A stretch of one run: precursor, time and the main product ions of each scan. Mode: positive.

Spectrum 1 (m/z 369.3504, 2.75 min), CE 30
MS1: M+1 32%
**40-100%** 109.1016,147.1169,161.1325,369.3505
**10-40%** 71.0862,81.0705,83.0861,95.0861,97.1014,121.1011,135.1167,149.1329,175.1482,201.1643

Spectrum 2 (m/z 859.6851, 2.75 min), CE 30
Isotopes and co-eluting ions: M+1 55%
**40-100%** 184.0733
**0-10%** 86.0971,157.9458,185.0766,261.9070

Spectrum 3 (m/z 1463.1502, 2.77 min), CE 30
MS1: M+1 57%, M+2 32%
**40-100%** 184.0734
**0-10%** 147.9043,185.0767,672.1812,1017.3978

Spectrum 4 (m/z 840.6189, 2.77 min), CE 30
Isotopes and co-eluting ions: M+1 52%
**40-100%** 184.0733
**10-40%** 655.5627
**0-10%** 61.9698,67.0548,426.1797

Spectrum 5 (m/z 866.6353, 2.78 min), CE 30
**40-100%** 184.0733
**0-10%** 121.1596,132.0208,137.1050,139.0144,303.2997

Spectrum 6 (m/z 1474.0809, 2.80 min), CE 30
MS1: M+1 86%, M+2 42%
**40-100%** 184.0733
**0-10%** 124.9999,758.5742

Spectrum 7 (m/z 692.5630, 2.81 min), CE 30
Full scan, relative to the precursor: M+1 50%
**40-100%** 184.0732
**0-10%** 54.9641,58.9492,63.0552,100.0434,105.9167,223.8563,406.8190,557.4984

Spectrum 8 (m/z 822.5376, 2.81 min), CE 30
**40-100%** 184.0733
**10-40%** 86.0972
**0-10%** 125.0002,162.9557

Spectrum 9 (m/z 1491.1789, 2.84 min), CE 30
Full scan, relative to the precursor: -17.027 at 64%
**40-100%** 184.0733
**0-10%** 125.0000,760.5847

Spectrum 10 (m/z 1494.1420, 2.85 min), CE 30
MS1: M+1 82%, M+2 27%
**40-100%** 184.0733
**0-10%** 125.0001,734.5666,760.5837

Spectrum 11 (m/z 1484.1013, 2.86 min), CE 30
**40-100%** 184.0732
**0-10%** 125.0000,760.5844

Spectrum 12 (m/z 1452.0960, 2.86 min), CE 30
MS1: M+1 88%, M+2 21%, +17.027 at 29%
**40-100%** 184.0733
**0-10%** 124.9999,199.0857,204.0588,734.5647,901.4686

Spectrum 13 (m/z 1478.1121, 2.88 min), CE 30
**40-100%** 184.0732
**0-10%** 125.0000,760.5862

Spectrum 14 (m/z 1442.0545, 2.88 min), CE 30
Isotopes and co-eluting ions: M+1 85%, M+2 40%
**40-100%** 361.2720,577.5187
**10-40%** 218.0719,244.9811,339.2197,364.2606,551.4952,619.8208,716.1356,1212.1832

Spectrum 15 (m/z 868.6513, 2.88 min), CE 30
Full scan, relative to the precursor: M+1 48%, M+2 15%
**40-100%** 184.0734
**0-10%** 82.9759,86.0972,88.0813,128.8522,145.9471,184.0489,308.1971,355.2765,410.1406,807.7670

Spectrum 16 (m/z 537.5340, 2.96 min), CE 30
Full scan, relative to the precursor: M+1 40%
**40-100%** 282.2787
**10-40%** 281.2949,299.3054
**0-10%** 537.5345

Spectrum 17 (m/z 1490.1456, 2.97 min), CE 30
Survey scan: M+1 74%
**40-100%** 184.0734
**0-10%** 125.0000,185.0775,788.6061

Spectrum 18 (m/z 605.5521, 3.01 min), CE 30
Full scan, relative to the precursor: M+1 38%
**40-100%** 57.0708,71.0864,81.0705,83.0866,95.0861,605.5493
**10-40%** 67.0549,85.1019,108.9301,109.1007,111.1177,123.1167,267.0261,492.1385

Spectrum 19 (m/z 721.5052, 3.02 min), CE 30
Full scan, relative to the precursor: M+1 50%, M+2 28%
**40-100%** 59.0614
**0-10%** 184.0735

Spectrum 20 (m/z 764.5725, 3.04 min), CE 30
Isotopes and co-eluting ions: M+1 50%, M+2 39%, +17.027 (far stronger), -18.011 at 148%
**40-100%** 102.1283
**10-40%** 184.0737
**0-10%** 74.0668,206.8337,367.7253,369.3067,425.3893,500.3924,573.1896

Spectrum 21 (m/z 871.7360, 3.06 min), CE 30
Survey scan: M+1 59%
**40-100%** 184.0733
**0-10%** 86.0971

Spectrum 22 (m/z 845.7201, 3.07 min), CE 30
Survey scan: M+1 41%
**40-100%** 184.0733
**0-10%** 86.0972,226.1297,242.0415,317.3907,430.2583,620.6793,800.2215

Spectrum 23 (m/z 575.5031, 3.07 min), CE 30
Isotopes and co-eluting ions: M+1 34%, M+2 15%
**40-100%** 57.0708,81.0705,95.0862,109.1017,262.2542,575.5006
**10-40%** 71.0862,94.9008,302.0092,318.0114,327.9655

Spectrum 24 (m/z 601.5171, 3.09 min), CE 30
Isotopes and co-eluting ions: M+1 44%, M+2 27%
**40-100%** 67.0549,81.0704,95.0862,109.1016,601.5178
**10-40%** 57.0709,84.8968,107.0859,255.0214,323.1445,389.0789,470.6974

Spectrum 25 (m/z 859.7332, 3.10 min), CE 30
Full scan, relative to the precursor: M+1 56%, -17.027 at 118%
**40-100%** 184.0732
**0-10%** 86.0971,125.0000,695.8043,759.1134

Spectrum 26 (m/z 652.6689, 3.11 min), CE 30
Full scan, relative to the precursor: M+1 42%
**40-100%** 88.1127
**0-10%** 79.1103,119.9560,126.0075,215.9865,232.1183,448.8161,467.0173,530.7298

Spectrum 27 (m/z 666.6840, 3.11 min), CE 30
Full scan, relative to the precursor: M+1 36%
**40-100%** 102.1281
**0-10%** 263.2345,288.0393,332.7008

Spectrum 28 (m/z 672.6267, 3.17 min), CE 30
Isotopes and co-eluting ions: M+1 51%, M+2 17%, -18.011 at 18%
**40-100%** 262.2528,264.2687
**10-40%** 280.2630,282.2784
**0-10%** 86.9523,96.0915,182.0189,239.0734

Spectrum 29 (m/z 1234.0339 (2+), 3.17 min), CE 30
**40-100%** 184.0733,654.6138
**10-40%** 778.6070,779.6070,837.6821
**0-10%** 186.3350,205.7920,216.9794,655.6238,660.3250,733.1933,826.6957,838.6877,954.2593

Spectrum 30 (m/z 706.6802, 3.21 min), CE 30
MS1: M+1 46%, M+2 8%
**40-100%** 59.0614

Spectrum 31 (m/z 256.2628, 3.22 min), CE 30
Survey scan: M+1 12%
**40-100%** 256.2628
**10-40%** 61.9562,103.8645

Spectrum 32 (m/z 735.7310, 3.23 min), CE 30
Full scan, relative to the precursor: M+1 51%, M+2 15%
**40-100%** 88.1127
**0-10%** 184.0728,264.2683

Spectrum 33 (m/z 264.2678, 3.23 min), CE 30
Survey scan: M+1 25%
**40-100%** 264.2682
**0-10%** 82.0656,93.0707,96.0816,116.0529,119.0190,120.0200,162.0673,172.1155,247.8689

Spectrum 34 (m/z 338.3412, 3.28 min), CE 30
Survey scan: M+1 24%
**40-100%** 57.0708,83.0862,338.3399
**10-40%** 97.1018,253.7219

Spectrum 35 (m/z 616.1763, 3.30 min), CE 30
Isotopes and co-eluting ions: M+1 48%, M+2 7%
**40-100%** 264.2680,265.2719,616.1752
**10-40%** 89.0600,557.1592

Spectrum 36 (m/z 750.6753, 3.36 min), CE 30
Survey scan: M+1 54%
**40-100%** 88.1129
**0-10%** 372.1951,503.7318,684.6772

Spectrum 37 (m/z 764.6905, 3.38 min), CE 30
**40-100%** 102.1283
**0-10%** 121.0286,191.8019,238.0001,404.8837,523.3978,585.3479

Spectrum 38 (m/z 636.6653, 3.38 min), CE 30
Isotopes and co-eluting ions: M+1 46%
**40-100%** 268.2997
**10-40%** 286.3102,368.3886,618.6544
**0-10%** 57.0708,69.0710,71.0863,83.0863,97.1018,111.1175,636.6628

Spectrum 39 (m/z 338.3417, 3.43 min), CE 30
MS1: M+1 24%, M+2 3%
**40-100%** 69.0706,83.0863,338.3404
**10-40%** 73.9564,95.0858,109.1017,111.1176,113.0572,129.9117,234.8732

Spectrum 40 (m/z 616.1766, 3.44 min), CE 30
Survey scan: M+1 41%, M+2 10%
**40-100%** 557.1633,616.1733
**10-40%** 242.7414,258.1596,333.8157,350.8402,363.6608,413.7327,463.9886

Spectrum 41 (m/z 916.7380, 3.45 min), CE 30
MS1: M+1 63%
**40-100%** 67.0552,81.0705,93.0704,94.0015,95.0861,109.1013,121.1014,184.0734,283.2274,333.4123,519.9731,905.9246
**10-40%** 133.1012,501.4514

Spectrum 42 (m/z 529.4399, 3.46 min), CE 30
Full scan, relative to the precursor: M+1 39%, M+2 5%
**40-100%** 102.1283
**10-40%** 88.1127
**0-10%** 84.9102,295.0817

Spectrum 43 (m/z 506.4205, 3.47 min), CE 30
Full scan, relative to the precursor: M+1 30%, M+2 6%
**40-100%** 88.1129
**10-40%** 91.5530
**0-10%** 56.2272,71.8256,102.1283,192.7099,204.7259,212.9917,236.3033

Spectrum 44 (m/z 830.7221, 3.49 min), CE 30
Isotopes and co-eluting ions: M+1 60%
**40-100%** 81.0704,95.0862,184.0733,533.4509,535.4720
**10-40%** 97.1017,121.1006,367.1122,405.0265,415.1647,488.3390

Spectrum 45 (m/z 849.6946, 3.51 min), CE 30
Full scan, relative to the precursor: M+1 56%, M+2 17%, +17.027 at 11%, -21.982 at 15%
**40-100%** 849.6935
**10-40%** 65.9678,81.0704,95.0861,180.9430,462.7675,525.3362,756.2518,756.3836

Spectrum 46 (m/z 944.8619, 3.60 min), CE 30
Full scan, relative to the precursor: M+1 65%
**40-100%** 88.1128
**0-10%** 91.5544

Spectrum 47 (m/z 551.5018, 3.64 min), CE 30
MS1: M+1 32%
**40-100%** 57.0708,71.0865,83.0862,85.1017,267.9413,394.7850,548.6592,551.4996
**10-40%** 328.4044

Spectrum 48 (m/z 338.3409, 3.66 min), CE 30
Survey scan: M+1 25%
**40-100%** 83.0861,97.1019,338.3409
**10-40%** 65.9174,69.0706,95.0862,149.1322,303.3032

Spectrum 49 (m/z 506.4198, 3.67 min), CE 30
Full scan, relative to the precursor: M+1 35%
**40-100%** 88.1127
**0-10%** 165.8998,214.0174,217.1587,302.2524

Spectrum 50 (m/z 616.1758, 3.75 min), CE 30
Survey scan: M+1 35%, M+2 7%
**40-100%** 616.1782
**10-40%** 56.4804,64.5057,69.1466,86.6991,91.5547,102.1206,115.7506,128.6479,149.7443,241.5224,384.2703

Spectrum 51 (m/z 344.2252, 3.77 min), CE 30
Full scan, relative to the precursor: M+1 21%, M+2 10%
**40-100%** 284.2944
**0-10%** 62.0369,88.0763,124.8415,167.0195,241.2356

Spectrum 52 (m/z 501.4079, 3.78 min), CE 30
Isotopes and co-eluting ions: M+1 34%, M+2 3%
**40-100%** 88.1127,102.1282
**0-10%** 60.0818,316.8728

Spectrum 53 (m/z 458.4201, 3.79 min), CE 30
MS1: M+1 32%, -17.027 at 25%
**40-100%** 88.1126
**10-40%** 78.0250,155.0054,210.8096,219.0838,243.1562,375.8015,419.7270,426.1794

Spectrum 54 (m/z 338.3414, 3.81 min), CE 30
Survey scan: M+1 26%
**40-100%** 57.0707,83.0862,95.0860,97.1018,256.2632,338.3408
**10-40%** 71.0861,85.1017,109.1020,114.0916,149.1326,170.1532,275.8236,321.3145

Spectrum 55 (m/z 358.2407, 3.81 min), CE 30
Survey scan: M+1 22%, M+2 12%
**40-100%** 50.0777,101.0755,177.9404,203.1183,216.0707

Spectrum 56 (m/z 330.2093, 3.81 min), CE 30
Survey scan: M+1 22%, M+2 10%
**40-100%** 91.5541
**10-40%** 52.6775,58.7170,72.5102,125.1743,131.1058,160.4111,205.4601,283.6807

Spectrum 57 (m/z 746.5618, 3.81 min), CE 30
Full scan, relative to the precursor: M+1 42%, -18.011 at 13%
**40-100%** 83.0850,89.0599,97.0780,104.8809,230.1024,280.1470,398.8783

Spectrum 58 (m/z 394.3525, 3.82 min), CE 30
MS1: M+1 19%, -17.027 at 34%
**40-100%** 89.0603,209.1167,217.1489,235.9805,283.7303

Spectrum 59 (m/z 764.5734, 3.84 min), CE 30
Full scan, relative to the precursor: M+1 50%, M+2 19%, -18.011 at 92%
**40-100%** 102.1281
**10-40%** 98.0450,135.0129,156.9631,236.2930,240.0406,271.8672,381.9346

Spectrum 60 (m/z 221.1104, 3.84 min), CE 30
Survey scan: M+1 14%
**40-100%** 221.1106
**0-10%** 70.0453,105.0684,170.8094

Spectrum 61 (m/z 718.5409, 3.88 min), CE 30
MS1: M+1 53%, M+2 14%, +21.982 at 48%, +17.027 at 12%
**40-100%** 133.1006,268.2016,458.8001,577.5123

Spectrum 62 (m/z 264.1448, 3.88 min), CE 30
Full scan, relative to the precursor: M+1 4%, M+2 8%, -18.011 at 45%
**40-100%** 100.0105,116.0534,140.1082,172.1153,217.8740

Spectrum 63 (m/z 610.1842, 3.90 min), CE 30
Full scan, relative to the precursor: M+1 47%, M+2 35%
**40-100%** 144.1086,253.2396,260.7405,355.0684,594.4708
**10-40%** 51.0634,51.9426

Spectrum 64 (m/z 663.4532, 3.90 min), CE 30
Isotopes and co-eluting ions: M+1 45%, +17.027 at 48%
**40-100%** 87.8816,293.7021,489.2861,495.2632

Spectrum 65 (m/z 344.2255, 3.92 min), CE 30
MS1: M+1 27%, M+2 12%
**40-100%** 284.2944
**0-10%** 57.0708,88.0764,241.2355,284.2620

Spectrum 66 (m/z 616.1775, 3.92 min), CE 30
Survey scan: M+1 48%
**40-100%** 55.9674,190.8731,276.9703,420.3996

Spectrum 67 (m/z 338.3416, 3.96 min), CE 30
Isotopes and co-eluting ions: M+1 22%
**40-100%** 81.0705,83.0861,97.1016,338.3408
**10-40%** 57.0709,69.0706,71.0864,86.1192,95.0862,149.1323,161.8374,256.2621,273.2905,321.3165

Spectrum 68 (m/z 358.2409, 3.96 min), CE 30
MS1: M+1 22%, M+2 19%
**40-100%** 79.2440,141.6623,150.8428,246.2909,257.4250

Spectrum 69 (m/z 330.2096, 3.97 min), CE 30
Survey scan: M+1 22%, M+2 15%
**40-100%** 161.8404,170.1447,194.0503,300.8738

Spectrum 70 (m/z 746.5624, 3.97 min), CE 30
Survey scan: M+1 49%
**40-100%** 59.0204,68.9522,89.0603,412.3513,438.9783,644.8493

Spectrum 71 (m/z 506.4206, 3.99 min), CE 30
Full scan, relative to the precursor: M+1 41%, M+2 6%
**40-100%** 88.1129
**10-40%** 473.2125
**0-10%** 163.8047,280.7873

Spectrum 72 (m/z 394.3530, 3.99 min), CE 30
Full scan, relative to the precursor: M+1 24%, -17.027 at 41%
**40-100%** 89.0603,133.0860,195.1237,209.1164,250.9558

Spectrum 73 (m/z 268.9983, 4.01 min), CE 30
**40-100%** 104.9927
**10-40%** 223.1806
**0-10%** 109.1014,222.2020

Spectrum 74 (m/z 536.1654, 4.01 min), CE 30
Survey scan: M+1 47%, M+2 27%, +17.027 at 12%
**40-100%** 54.9844,57.9158,162.9020,299.0625,480.2952

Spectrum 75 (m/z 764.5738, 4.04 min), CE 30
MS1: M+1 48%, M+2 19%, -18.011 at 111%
**40-100%** 102.1284
**10-40%** 96.8544,110.1334,159.0701,192.1957,294.9972,337.1521

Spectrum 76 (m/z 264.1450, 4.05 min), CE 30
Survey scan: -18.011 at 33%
**40-100%** 116.0530,172.1153,258.1401
**10-40%** 66.0639,140.1157

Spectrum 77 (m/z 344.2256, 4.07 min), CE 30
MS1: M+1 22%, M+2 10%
**40-100%** 284.2946
**0-10%** 69.0868,87.1039,241.2360,261.1329

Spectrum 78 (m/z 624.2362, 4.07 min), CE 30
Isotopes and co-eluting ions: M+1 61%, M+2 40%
**40-100%** 239.0945
**10-40%** 66.0141,79.8991,88.1125,186.1156,265.0338,318.7731

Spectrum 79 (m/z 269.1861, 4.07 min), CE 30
**40-100%** 104.9928,223.1804,269.1862
**0-10%** 66.9430,75.9099

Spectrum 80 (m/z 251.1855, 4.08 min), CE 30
**40-100%** 59.0502,149.0235
**10-40%** 166.1091,213.0970,251.1854

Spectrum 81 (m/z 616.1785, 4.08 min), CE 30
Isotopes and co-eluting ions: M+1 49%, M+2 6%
**40-100%** 51.0192,55.6380,63.1858,76.6195,91.5527,118.5884,138.5329,160.2559,161.6547,180.0881

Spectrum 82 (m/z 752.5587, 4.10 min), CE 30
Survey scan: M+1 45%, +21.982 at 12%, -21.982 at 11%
**40-100%** 91.5528
**10-40%** 53.2322,75.5249,145.2424,656.0690

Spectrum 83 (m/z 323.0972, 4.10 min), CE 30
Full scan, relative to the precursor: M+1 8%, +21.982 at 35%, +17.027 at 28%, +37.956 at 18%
**40-100%** 57.1722,59.0811,59.7277,59.9864,68.8253,91.5516,194.0538

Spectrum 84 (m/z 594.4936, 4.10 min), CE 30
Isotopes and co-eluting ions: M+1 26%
**40-100%** 56.0759,89.0607,92.0014,133.8728,138.1347,246.7366,256.8792,272.7356,355.9317,439.0059,537.1922

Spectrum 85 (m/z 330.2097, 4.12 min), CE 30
**40-100%** 54.2936,81.5175,91.5511,91.5563,104.5880,115.8397,122.4553,196.6256,203.1862,306.4099
**10-40%** 73.1117,78.6711

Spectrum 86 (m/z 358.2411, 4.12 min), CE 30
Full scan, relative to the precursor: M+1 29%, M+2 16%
**40-100%** 76.3319,88.1128,120.2742,143.3563

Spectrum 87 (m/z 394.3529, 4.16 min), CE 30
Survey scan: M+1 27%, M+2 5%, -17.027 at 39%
**40-100%** 57.0706,71.0863,125.1130,151.8195,154.1004,173.8262,194.9981,195.1228,209.1159,265.7500

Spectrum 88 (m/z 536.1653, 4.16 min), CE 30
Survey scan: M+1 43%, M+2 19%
**40-100%** 88.1123,168.8218,208.8827,299.0611,439.3198

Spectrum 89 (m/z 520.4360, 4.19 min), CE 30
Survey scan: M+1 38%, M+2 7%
**40-100%** 102.1281,130.1588
**10-40%** 69.0467,178.2273,180.8204,190.2103,204.1454,416.5114

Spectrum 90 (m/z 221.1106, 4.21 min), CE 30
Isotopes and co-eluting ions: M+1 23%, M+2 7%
**40-100%** 221.1107
**10-40%** 113.0234,161.0444
**0-10%** 51.0388,108.8931,219.2213

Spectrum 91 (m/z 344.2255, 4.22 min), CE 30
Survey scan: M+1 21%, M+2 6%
**40-100%** 284.2945
**0-10%** 102.0269,222.1345,241.2363,284.2621,292.0590

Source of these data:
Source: Homo sapiens
Acquired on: Thermo Q Exactive Orbitrap
Study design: Untargeted lipidomics of whole blood from patients with maple syrup urine disease (MSUD), MSUD patients after liver transplantation, and healthy controls. The study asks how blood lipid profiles differ between these groups.
Material: whole blood
Method: reversed-phase C18, positive mode
Extract: methanol
Clinical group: healthy control
Run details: disease state: Healthy control
Dataset: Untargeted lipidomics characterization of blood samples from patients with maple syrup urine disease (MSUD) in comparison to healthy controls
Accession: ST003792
